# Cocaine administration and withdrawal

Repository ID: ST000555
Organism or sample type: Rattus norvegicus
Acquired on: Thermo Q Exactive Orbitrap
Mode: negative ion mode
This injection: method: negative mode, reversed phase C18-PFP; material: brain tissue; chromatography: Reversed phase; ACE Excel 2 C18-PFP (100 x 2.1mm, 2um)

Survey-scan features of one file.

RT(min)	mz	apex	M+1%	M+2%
1.89	218.1	4.1e4	-	-
1.90	171.3	8.5e4	-	-
1.92	549.2	4.8e4	33	-
1.92	164.0	6.2e5	12	1
1.92	369.1	5.6e4	19	8
1.93	368.2	5.9e4	-	-
1.94	274.0	4.2e5	11	6
1.95	217.0	4.9e4	-	-
1.97	266.0	5.7e4	17	6
1.99	680.3	6.6e4	31	11
2.01	345.1	8.1e4	20	8
2.04	173.0	9.8e4	8	8
2.04	235.0	6.6e4	14	-
2.05	258.1	1.3e5	12	5
2.06	518.2	4.1e5	23	6
2.06	777.0	6.2e4	34	18
2.07	680.3	5.2e4	37	10
2.09	188.0	3.3e5	11	1
2.09	326.1	1.5e5	15	4
2.09	515.0	6.5e4	34	-
2.09	144.0	4.6e4	16	-
2.12	874.9	1.6e5	34	10
2.12	518.3	1.2e5	26	-
2.12	683.0	7.3e4	38	9
2.12	645.0	4.1e4	32	-
2.13	712.2	2.7e5	-	-
2.14	356.2	2.9e6	18	3
2.14	712.9	1.6e6	33	10
2.14	564.1	1.0e5	-	-
2.14	194.1	8.2e4	12	-
2.14	751.9	6.7e4	27	18
2.15	208.1	2.7e6	14	2
2.15	564.9	8.2e5	29	2
2.15	417.2	5.2e5	28	7
2.15	207.3	4.4e5	-	-
2.15	722.0	2.1e5	37	12
2.15	365.1	3.6e5	24	4
2.15	416.2	2.0e5	-	-
2.15	573.9	1.7e5	26	-
2.15	395.2	6.0e4	29	9
2.15	648.4	4.5e4	60	21
2.15	439.4	4.5e4	32	10
2.16	412.0	2.1e5	29	7
2.16	411.4	1.0e5	-	-
2.16	559.7	6.3e4	14	-
2.16	569.0	7.4e4	45	11
2.16	549.2	5.1e4	35	-
2.17	203.0	2.0e6	12	1
2.17	407.0	6.0e5	25	4
2.17	544.1	2.8e5	28	5
2.17	839.1	4.4e4	48	28
2.18	427.2	1.0e5	28	-
2.18	272.1	1.0e5	14	7
2.18	633.2	9.2e4	52	28
2.18	429.2	9.1e4	27	5
2.18	518.2	4.8e4	-	-
2.19	222.1	5.4e4	16	-
2.23	356.1	3.0e5	18	8
2.23	712.9	6.7e4	53	15
2.26	249.1	2.0e5	14	3
2.26	499.0	4.4e4	29	9
2.28	701.6	8.2e4	20	-
2.28	423.1	5.0e4	17	11
2.29	194.1	6.8e4	12	-
2.31	815.7	6.9e4	30	6
2.42	851.2	8.1e4	34	8
2.43	224.0	7.5e4	-	-
2.44	231.1	4.3e4	16	-
2.58	309.0	5.8e4	19	9
2.60	414.1	1.7e5	23	5
2.62	858.2	1.1e5	31	5
2.62	225.2	5.5e4	-	-
2.63	389.2	2.4e5	18	9
2.72	446.2	4.9e4	26	9
2.73	187.0	1.3e5	7	7
2.76	400.2	2.4e5	22	4
2.83	739.1	8.9e4	26	3
2.88	618.2	4.7e4	-	-
2.88	336.1	3.8e4	27	-
2.88	748.7	5.2e4	40	29
2.88	822.9	4.6e4	46	-
2.89	198.0	4.5e6	13	-
2.89	200.0	1.4e6	9	1
2.89	396.8	9.5e5	29	-
2.89	398.9	5.8e5	23	18
2.89	419.1	1.3e5	24	-
2.89	821.0	9.7e4	44	-
2.89	421.1	7.3e4	29	23
2.89	818.9	7.2e4	65	-
2.89	620.1	7.0e4	39	-
2.89	471.1	5.8e4	32	18
2.90	396.3	9.0e4	-	-
2.90	428.2	4.3e4	25	19
2.91	736.0	1.4e5	17	-
2.91	738.0	4.7e4	36	-
2.92	537.1	1.2e5	27	12
2.92	898.1	9.5e4	47	-
2.92	900.0	4.5e4	44	-
2.93	360.1	5.6e5	18	-
2.93	245.1	1.8e5	17	3
